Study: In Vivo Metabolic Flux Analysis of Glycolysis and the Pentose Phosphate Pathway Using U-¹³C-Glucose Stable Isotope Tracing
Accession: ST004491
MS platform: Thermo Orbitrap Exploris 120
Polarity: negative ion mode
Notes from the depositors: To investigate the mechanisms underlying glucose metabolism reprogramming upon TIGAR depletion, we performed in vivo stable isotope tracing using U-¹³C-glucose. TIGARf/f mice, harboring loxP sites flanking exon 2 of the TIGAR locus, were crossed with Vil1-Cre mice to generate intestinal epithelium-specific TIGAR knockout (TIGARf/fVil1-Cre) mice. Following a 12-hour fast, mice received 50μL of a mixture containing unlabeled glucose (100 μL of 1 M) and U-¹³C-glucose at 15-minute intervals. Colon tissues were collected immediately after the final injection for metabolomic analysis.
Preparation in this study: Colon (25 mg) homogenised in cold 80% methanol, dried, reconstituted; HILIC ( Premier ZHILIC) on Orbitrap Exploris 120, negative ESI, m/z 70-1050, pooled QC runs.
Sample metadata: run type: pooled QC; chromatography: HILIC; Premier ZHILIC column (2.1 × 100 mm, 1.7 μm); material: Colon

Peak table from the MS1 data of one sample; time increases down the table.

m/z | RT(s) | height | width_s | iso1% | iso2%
72.9931 | 365 | 1.7e5 | 4 | - | -
75.0087 | 365 | 8.3e4 | 8 | - | -
79.0175 | 365 | 4.8e4 | 2 | - | -
98.0248 | 365 | 3.3e4 | 6 | - | -
135.0423 | 365 | 1.9e5 | 3 | - | -
96.0203 | 365 | 1.9e5 | 4 | - | -
100.9881 | 365 | 9.9e4 | 3 | 6 | -
122.0345 | 365 | 3.0e4 | 6 | - | -
94.0299 | 365 | 1.9e4 | 8 | - | -
116.0717 | 365 | 8.1e4 | 20 | - | -
112.9992 | 365 | 5.0e4 | 6 | - | -
118.9269 | 366 | 5.4e4 | 4 | - | -
98.9560 | 366 | 4.7e4 | 4 | - | -
84.9387 | 366 | 1.9e4 | 10 | - | -
116.0070 | 366 | 1.8e5 | 12 | - | -
85.0294 | 366 | 1.4e5 | 2 | - | -
140.9829 | 366 | 5.6e4 | 3 | - | -
126.9493 | 366 | 3.3e4 | 11 | - | -
72.9931 | 367 | 1.8e5 | 3 | - | -
115.0073 | 367 | 7.5e4 | 3 | - | -
92.0128 | 367 | 6.6e4 | 3 | - | -
112.0121 | 367 | 6.3e4 | 6 | - | -
79.0175 | 367 | 6.0e4 | 5 | - | -
120.0205 | 367 | 5.5e4 | 209 | - | -
78.9188 | 367 | 4.0e4 | 5 | - | -
114.9984 | 367 | 2.8e4 | 12 | - | -
115.0100 | 367 | 2.7e4 | 2 | - | -
147.0298 | 367 | 1.9e5 | 14 | 8 | -
94.9806 | 367 | 1.1e5 | 8 | - | -
114.9343 | 367 | 1.0e5 | 3 | - | -
82.9541 | 367 | 3.7e4 | 5 | - | -
100.9336 | 368 | 6.4e4 | 7 | - | -
101.0244 | 368 | 4.1e4 | 23 | - | -
80.0016 | 368 | 1.9e5 | 3 | - | -
74.0247 | 368 | 1.1e5 | 5 | 4 | -
99.9258 | 368 | 7.4e4 | 4 | - | -
108.0315 | 368 | 6.3e4 | 5 | - | -
115.9207 | 368 | 4.5e4 | 11 | - | -
88.9880 | 368 | 4.3e4 | 3 | - | -
117.9286 | 368 | 2.2e5 | 6 | - | -
